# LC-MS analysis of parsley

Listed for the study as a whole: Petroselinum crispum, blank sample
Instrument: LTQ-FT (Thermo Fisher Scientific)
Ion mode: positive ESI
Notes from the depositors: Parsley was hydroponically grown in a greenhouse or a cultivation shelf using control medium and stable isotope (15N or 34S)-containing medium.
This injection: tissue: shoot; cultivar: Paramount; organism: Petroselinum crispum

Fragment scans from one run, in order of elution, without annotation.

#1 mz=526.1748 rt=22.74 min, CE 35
# M/Z | Abundance
507.808 | 40
480.935 | 66
480.110 | 78
412.210 | 66
397.327 | 35
392.361 | 23
323.054 | 23
216.065 | 100
182.099 | 20

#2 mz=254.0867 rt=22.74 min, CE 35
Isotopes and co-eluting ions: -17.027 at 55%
# M/Z | Abundance
236.827 | 100
235.897 | 33
218.919 | 71
218.216 | 16
210.142 | 17
206.131 | 7

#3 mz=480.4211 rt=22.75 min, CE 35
# M/Z | Abundance
463.758 | 16
462.112 | 41
436.118 | 33
434.047 | 25
396.037 | 29
393.165 | 24
382.275 | 10
377.072 | 19
362.081 | 19
359.229 | 11
351.024 | 29
348.289 | 21
333.311 | 23
330.274 | 17
321.973 | 19
317.934 | 100
306.954 | 38
291.040 | 13
268.118 | 9
257.806 | 12
197.085 | 12
182.030 | 19

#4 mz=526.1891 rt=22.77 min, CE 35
# M/Z | Abundance
509.350 | 18
507.999 | 100
464.161 | 75
440.078 | 37
428.105 | 37
427.385 | 68
420.981 | 27
392.219 | 41

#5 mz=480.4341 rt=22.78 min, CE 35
# M/Z | Abundance
463.189 | 19
462.174 | 100
450.111 | 9
438.983 | 6
437.216 | 17
401.033 | 12
382.015 | 26
350.828 | 11
347.938 | 24
331.956 | 10
318.206 | 19
287.942 | 18
283.261 | 30
253.183 | 8
212.859 | 10
196.964 | 5
182.047 | 7
164.878 | 10
146.841 | 5

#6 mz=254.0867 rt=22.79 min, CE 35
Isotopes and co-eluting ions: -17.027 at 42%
# M/Z | Abundance
236.820 | 100
235.917 | 36
218.962 | 74
218.026 | 14
210.164 | 15
206.156 | 7

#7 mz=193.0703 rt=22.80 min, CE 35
# M/Z | Abundance
176.069 | 8
174.901 | 49
164.942 | 23
163.022 | 11
156.925 | 100
147.907 | 5
138.983 | 7
128.972 | 13
94.940 | 4

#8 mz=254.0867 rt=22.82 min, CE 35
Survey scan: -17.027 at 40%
# M/Z | Abundance
236.906 | 100
236.151 | 65
226.065 | 4
219.005 | 86
218.275 | 21
210.103 | 10
208.197 | 6
206.036 | 12

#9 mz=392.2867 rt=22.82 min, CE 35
# M/Z | Abundance
374.963 | 5
373.931 | 14
348.070 | 6
345.813 | 8
333.032 | 4
280.065 | 20
279.028 | 12
263.120 | 5
260.784 | 4
167.870 | 12
167.064 | 14
149.951 | 51
148.966 | 100

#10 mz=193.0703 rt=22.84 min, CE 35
# M/Z | Abundance
176.001 | 5
174.955 | 23
164.990 | 10
156.845 | 49
146.855 | 100
129.016 | 6

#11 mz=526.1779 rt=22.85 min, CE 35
# M/Z | Abundance
508.216 | 100
497.668 | 47
480.084 | 21
467.243 | 61
466.455 | 18
459.005 | 18
431.971 | 44
427.971 | 46
426.122 | 12
422.736 | 30
413.873 | 26
389.930 | 22
288.174 | 16
164.906 | 43

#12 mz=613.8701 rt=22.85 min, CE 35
# M/Z | Abundance
596.275 | 6
595.223 | 26
485.289 | 14
484.159 | 100
466.127 | 4
356.125 | 6
355.068 | 48

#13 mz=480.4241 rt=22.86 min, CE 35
# M/Z | Abundance
462.299 | 100
438.984 | 23
438.121 | 63
436.888 | 21
435.034 | 22
433.838 | 60
432.299 | 19
421.673 | 28
418.101 | 33
412.917 | 27
392.176 | 17
389.887 | 76
382.012 | 15
377.154 | 53
355.335 | 37
351.331 | 70
347.989 | 43
331.941 | 32
318.091 | 93
316.678 | 29
303.222 | 33
291.788 | 21

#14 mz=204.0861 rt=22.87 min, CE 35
# M/Z | Abundance
187.080 | 32
186.026 | 82
181.007 | 13
176.058 | 7
168.080 | 100
162.944 | 58
158.064 | 15
155.975 | 23
150.115 | 7
145.003 | 67
143.987 | 22
137.968 | 23
134.132 | 6
126.970 | 7
126.062 | 49
113.921 | 65
84.973 | 18
84.035 | 8
59.891 | 87

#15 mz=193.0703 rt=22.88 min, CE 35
# M/Z | Abundance
174.932 | 25
164.915 | 11
156.870 | 42
146.838 | 100
128.993 | 8

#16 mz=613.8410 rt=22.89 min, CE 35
# M/Z | Abundance
596.277 | 7
595.205 | 13
485.046 | 6
484.147 | 100
466.215 | 5
409.117 | 5
356.228 | 7
355.086 | 65

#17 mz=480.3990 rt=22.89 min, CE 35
# M/Z | Abundance
463.184 | 55
462.132 | 43
448.213 | 45
446.254 | 35
445.055 | 21
444.263 | 16
438.262 | 25
436.226 | 14
421.103 | 100
402.191 | 32
390.268 | 72
386.826 | 36
377.135 | 22
347.017 | 22
340.879 | 40
331.936 | 33
323.007 | 35
318.848 | 22
318.108 | 28
300.116 | 24
291.350 | 29
277.141 | 32

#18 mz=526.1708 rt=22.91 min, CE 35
# M/Z | Abundance
508.673 | 100
507.198 | 9
480.104 | 22
467.217 | 23
428.094 | 11
397.059 | 34
364.251 | 36
357.809 | 19
215.128 | 16
158.148 | 16

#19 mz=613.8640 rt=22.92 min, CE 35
# M/Z | Abundance
595.346 | 20
485.172 | 16
484.129 | 100
466.298 | 4
356.124 | 10
355.064 | 66

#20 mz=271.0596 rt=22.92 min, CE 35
# M/Z | Abundance
254.077 | 6
253.186 | 65
252.166 | 19
243.119 | 15
241.763 | 8
235.176 | 14
234.214 | 9
230.048 | 15
229.182 | 35
226.061 | 7
225.118 | 22
215.033 | 11
211.092 | 7
205.106 | 6
203.065 | 62
163.202 | 6
153.056 | 100
147.094 | 11
145.055 | 9
139.072 | 5
121.006 | 10
118.848 | 11

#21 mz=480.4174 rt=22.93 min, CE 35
# M/Z | Abundance
464.164 | 25
463.086 | 13
462.094 | 100
444.183 | 21
437.037 | 9
434.089 | 8
431.665 | 18
407.086 | 7
383.223 | 11
382.305 | 21
350.378 | 9
348.070 | 6
343.652 | 8
318.127 | 28
316.363 | 11
315.198 | 12
308.158 | 24
305.115 | 24
304.146 | 13
303.079 | 20
293.178 | 6
165.077 | 13

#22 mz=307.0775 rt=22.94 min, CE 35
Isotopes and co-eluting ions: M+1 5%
# M/Z | Abundance
289.127 | 11
260.806 | 12
243.183 | 4
176.005 | 6
164.044 | 12
129.922 | 100

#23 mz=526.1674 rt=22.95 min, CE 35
# M/Z | Abundance
491.137 | 53
489.977 | 33
463.560 | 46
407.469 | 29
404.852 | 73
397.100 | 36
395.732 | 49
379.323 | 46
352.055 | 46
334.058 | 39
332.296 | 100

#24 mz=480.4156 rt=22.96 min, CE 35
# M/Z | Abundance
471.884 | 94
436.037 | 75
435.134 | 36
419.903 | 48
417.290 | 42
408.668 | 75
391.358 | 44
383.177 | 46
382.170 | 100
379.238 | 19
360.085 | 30
353.353 | 28
347.778 | 64
341.167 | 47
334.119 | 20
332.099 | 28
319.243 | 59
305.280 | 74
299.845 | 62
268.182 | 19
182.183 | 81
179.207 | 71

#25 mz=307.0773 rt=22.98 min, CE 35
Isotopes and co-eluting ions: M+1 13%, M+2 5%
# M/Z | Abundance
289.102 | 17
288.175 | 6
260.904 | 10
175.999 | 7
164.044 | 11
129.873 | 100

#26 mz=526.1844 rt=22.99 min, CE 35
# M/Z | Abundance
509.269 | 45
508.430 | 18
507.810 | 84
502.560 | 40
491.095 | 34
482.377 | 70
459.477 | 100
435.812 | 37
421.304 | 72
397.152 | 60
394.215 | 34
379.971 | 51
350.186 | 72
346.058 | 54
337.358 | 39
176.983 | 56

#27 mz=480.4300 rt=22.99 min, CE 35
# M/Z | Abundance
464.095 | 19
463.270 | 25
461.973 | 35
444.025 | 33
433.504 | 43
406.855 | 27
392.354 | 17
390.107 | 45
388.307 | 17
380.117 | 20
372.135 | 33
360.167 | 45
348.301 | 24
347.321 | 19
336.266 | 31
317.989 | 100
311.174 | 15
307.121 | 23
291.364 | 43
197.945 | 26
182.206 | 15
141.066 | 19

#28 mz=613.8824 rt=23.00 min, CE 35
# M/Z | Abundance
596.240 | 4
595.320 | 12
485.154 | 17
484.149 | 100
356.064 | 8
355.087 | 64

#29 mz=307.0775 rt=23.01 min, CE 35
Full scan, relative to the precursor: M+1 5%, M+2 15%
# M/Z | Abundance
289.026 | 15
278.890 | 5
261.297 | 6
233.079 | 4
176.049 | 7
164.022 | 12
129.885 | 100

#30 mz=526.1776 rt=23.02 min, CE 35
# M/Z | Abundance
508.213 | 100
482.245 | 78
480.111 | 36
453.994 | 39
434.302 | 26
392.117 | 22
363.296 | 15
353.094 | 15
349.843 | 16
347.903 | 15
300.151 | 25

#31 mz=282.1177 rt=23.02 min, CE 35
# M/Z | Abundance
267.333 | 7
266.117 | 75
264.947 | 13
263.894 | 90
262.039 | 5
249.977 | 5
247.138 | 9
246.298 | 30
237.234 | 29
235.902 | 48
222.008 | 6
210.186 | 6
200.036 | 100
188.231 | 6
183.175 | 16
177.993 | 7
175.952 | 11
173.985 | 26
152.967 | 8
137.092 | 10
135.970 | 6
130.962 | 5

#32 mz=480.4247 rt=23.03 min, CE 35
# M/Z | Abundance
461.963 | 49
444.259 | 11
418.003 | 41
413.067 | 47
400.285 | 27
391.137 | 13
388.307 | 48
382.002 | 19
369.069 | 34
350.169 | 9
347.656 | 90
346.892 | 15
318.323 | 48
316.190 | 100
307.987 | 21
284.219 | 13
261.060 | 10
136.070 | 13

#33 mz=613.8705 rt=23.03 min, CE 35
# M/Z | Abundance
596.413 | 11
595.118 | 27
485.248 | 16
484.142 | 100
356.097 | 11
355.100 | 66

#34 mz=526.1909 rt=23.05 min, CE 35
# M/Z | Abundance
508.296 | 31
482.208 | 19
453.876 | 49
428.089 | 87
383.840 | 75
377.184 | 40
353.359 | 58
349.897 | 29
334.112 | 100

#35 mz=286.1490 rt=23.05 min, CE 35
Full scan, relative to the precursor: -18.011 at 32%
# M/Z | Abundance
270.998 | 5
270.111 | 5
269.155 | 100
258.020 | 7
245.178 | 5
244.114 | 19
241.072 | 6
240.069 | 13
225.969 | 15
225.082 | 5
215.194 | 10
198.125 | 5
185.132 | 10
175.013 | 8
123.985 | 58
121.073 | 7
106.890 | 23

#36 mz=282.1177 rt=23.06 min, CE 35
# M/Z | Abundance
268.011 | 5
266.143 | 54
265.276 | 9
264.117 | 24
253.968 | 10
247.112 | 8
246.301 | 8
237.207 | 5
235.984 | 35
221.877 | 10
220.126 | 10
219.246 | 10
217.853 | 9
199.824 | 100
192.157 | 4
174.034 | 15
164.141 | 4
155.972 | 6

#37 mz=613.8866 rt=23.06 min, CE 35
# M/Z | Abundance
595.187 | 21
538.396 | 4
485.288 | 10
484.226 | 100
466.315 | 6
409.067 | 7
356.153 | 10
355.202 | 65

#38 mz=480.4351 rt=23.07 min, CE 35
# M/Z | Abundance
465.052 | 100
463.183 | 14
444.104 | 10
437.766 | 18
416.867 | 34
399.064 | 10
397.305 | 7
391.144 | 27
386.920 | 21
382.155 | 28
348.042 | 31
309.015 | 13
306.844 | 14
303.030 | 16
300.883 | 15
289.185 | 21
280.267 | 16
229.047 | 20

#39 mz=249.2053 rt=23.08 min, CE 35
# M/Z | Abundance
230.962 | 22
203.045 | 6
189.033 | 4
174.824 | 8
172.989 | 100
116.952 | 14
114.902 | 35
100.996 | 6

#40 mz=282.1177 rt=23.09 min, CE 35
# M/Z | Abundance
266.052 | 63
263.904 | 51
253.988 | 25
252.046 | 7
245.204 | 12
239.283 | 4
236.943 | 28
235.879 | 46
235.246 | 13
222.121 | 12
219.268 | 12
210.052 | 8
208.039 | 7
200.005 | 100
197.144 | 6
175.142 | 4
173.907 | 36
170.174 | 14
147.060 | 5
136.055 | 7
125.030 | 8
94.986 | 5

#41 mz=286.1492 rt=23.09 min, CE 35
# M/Z | Abundance
271.070 | 16
269.109 | 100
258.216 | 10
245.119 | 19
244.091 | 5
243.199 | 15
241.159 | 17
239.821 | 13
214.064 | 4
213.047 | 4
197.916 | 4
184.170 | 7
123.869 | 93
106.959 | 21

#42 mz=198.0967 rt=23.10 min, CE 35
# M/Z | Abundance
180.959 | 18
179.965 | 83
163.107 | 24
156.166 | 16
142.107 | 15
135.049 | 16
128.111 | 28
121.047 | 56
114.068 | 21
111.058 | 36
107.005 | 56
100.028 | 36
97.004 | 100
95.061 | 49
92.911 | 41
85.975 | 16
82.962 | 99
80.966 | 50
78.928 | 16
72.022 | 16
68.989 | 37
67.009 | 19

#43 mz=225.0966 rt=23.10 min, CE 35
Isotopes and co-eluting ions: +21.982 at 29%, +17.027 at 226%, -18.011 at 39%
# M/Z | Abundance
208.978 | 26
208.003 | 10
206.978 | 100
189.036 | 12
183.871 | 8
182.821 | 4
179.010 | 4
165.055 | 4
146.978 | 5
105.021 | 6

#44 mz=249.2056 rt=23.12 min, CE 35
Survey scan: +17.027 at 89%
# M/Z | Abundance
230.952 | 14
175.065 | 6
173.069 | 100
116.937 | 14
100.939 | 5

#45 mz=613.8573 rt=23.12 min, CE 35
# M/Z | Abundance
595.099 | 14
485.114 | 13
484.143 | 100
466.343 | 4
356.136 | 7
355.142 | 72

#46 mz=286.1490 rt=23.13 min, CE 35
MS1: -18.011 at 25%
# M/Z | Abundance
270.991 | 6
269.020 | 90
266.969 | 9
258.075 | 13
251.076 | 6
248.947 | 5
244.923 | 5
244.089 | 9
243.078 | 9
240.091 | 17
226.045 | 5
223.022 | 5
185.099 | 10
174.850 | 8
169.129 | 4
135.921 | 5
123.970 | 100
106.995 | 17

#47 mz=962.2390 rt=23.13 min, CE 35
# M/Z | Abundance
863.589 | 100

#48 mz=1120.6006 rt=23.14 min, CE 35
# M/Z | Abundance
990.066 | 100
890.010 | 43
878.374 | 19
877.711 | 25
777.711 | 45

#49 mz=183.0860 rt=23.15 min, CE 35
# M/Z | Abundance
164.962 | 100
146.964 | 61
141.849 | 16
128.926 | 12

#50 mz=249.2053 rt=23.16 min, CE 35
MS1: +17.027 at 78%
# M/Z | Abundance
231.001 | 24
174.841 | 11
173.028 | 100
116.982 | 15
114.875 | 39
100.948 | 5

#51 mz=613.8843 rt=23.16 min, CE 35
# M/Z | Abundance
596.088 | 12
595.117 | 30
485.201 | 21
484.188 | 100
393.240 | 5
356.211 | 15
355.083 | 72

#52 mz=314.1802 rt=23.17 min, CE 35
# M/Z | Abundance
300.097 | 34
299.085 | 13
296.894 | 44
295.920 | 100
286.344 | 15
278.859 | 65
273.116 | 5
270.941 | 11
268.912 | 35
267.744 | 13
261.013 | 9
251.155 | 4
243.919 | 4
235.920 | 6
225.092 | 5
182.236 | 4
134.921 | 5
132.081 | 11
117.004 | 6
106.985 | 35

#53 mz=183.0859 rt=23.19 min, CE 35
# M/Z | Abundance
164.973 | 100
147.031 | 60
141.855 | 15
128.920 | 10

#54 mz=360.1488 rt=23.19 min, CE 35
# M/Z | Abundance
354.301 | 8
351.701 | 5
350.708 | 6
342.890 | 100
342.271 | 34
324.848 | 66
324.043 | 21
313.942 | 5
307.151 | 6
300.145 | 5
295.681 | 8
288.888 | 24
258.861 | 8
197.918 | 8
162.959 | 15
144.903 | 7
127.117 | 5

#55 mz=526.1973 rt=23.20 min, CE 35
# M/Z | Abundance
508.165 | 44
507.426 | 23
490.146 | 38
484.858 | 23
482.139 | 51
472.001 | 68
427.840 | 53
364.104 | 31
346.265 | 100
344.970 | 48
343.100 | 43

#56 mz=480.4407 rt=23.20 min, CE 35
# M/Z | Abundance
463.443 | 11
462.497 | 94
449.341 | 29
444.357 | 41
433.970 | 13
421.075 | 100
417.172 | 30
388.983 | 30
382.287 | 23
377.015 | 46
376.132 | 16
346.308 | 17
333.190 | 60
319.109 | 19
316.050 | 36
314.821 | 38
304.099 | 14
299.887 | 47
280.985 | 21
182.004 | 44
165.094 | 25

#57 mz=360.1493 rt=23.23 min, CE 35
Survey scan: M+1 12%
# M/Z | Abundance
342.898 | 65
342.101 | 31
324.808 | 100
306.982 | 12
288.931 | 20
179.932 | 6

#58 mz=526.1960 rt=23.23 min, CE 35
# M/Z | Abundance
508.063 | 100
490.103 | 31
477.906 | 36
464.158 | 38
436.220 | 92
433.952 | 23
428.270 | 35
404.930 | 32
397.170 | 34
365.264 | 29
363.919 | 38
361.964 | 63
347.341 | 23
343.783 | 18
334.239 | 23
278.012 | 23
264.233 | 72
257.251 | 38
182.036 | 37
157.037 | 27

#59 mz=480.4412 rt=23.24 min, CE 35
# M/Z | Abundance
462.980 | 26
405.472 | 64
402.902 | 26
388.233 | 30
377.340 | 12
376.102 | 25
366.989 | 17
361.986 | 21
350.813 | 30
348.913 | 21
348.198 | 100
336.342 | 34
332.329 | 19
317.952 | 80
307.357 | 60
304.241 | 66
182.062 | 69

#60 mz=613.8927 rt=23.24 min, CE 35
# M/Z | Abundance
595.296 | 25
485.086 | 19
484.039 | 100
466.072 | 6
356.206 | 5
355.098 | 44

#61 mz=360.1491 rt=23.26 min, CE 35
# M/Z | Abundance
342.797 | 100
341.888 | 11
324.995 | 83
324.361 | 25
323.676 | 21
306.185 | 9
288.772 | 13
163.161 | 4

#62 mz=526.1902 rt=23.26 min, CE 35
# M/Z | Abundance
510.440 | 28
508.131 | 57
466.230 | 100
427.992 | 28
397.363 | 40
384.143 | 20
377.917 | 26
365.252 | 51
346.166 | 61
295.865 | 40

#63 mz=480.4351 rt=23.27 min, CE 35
# M/Z | Abundance
462.699 | 18
462.070 | 100
452.824 | 13
421.156 | 21
419.932 | 25
414.091 | 14
407.021 | 20
404.013 | 17
403.050 | 11
383.403 | 23
370.845 | 10
348.301 | 29
336.278 | 26
318.042 | 45
305.051 | 21
293.327 | 13
291.043 | 10
282.244 | 15
281.227 | 25
275.195 | 27
182.057 | 35
164.071 | 11
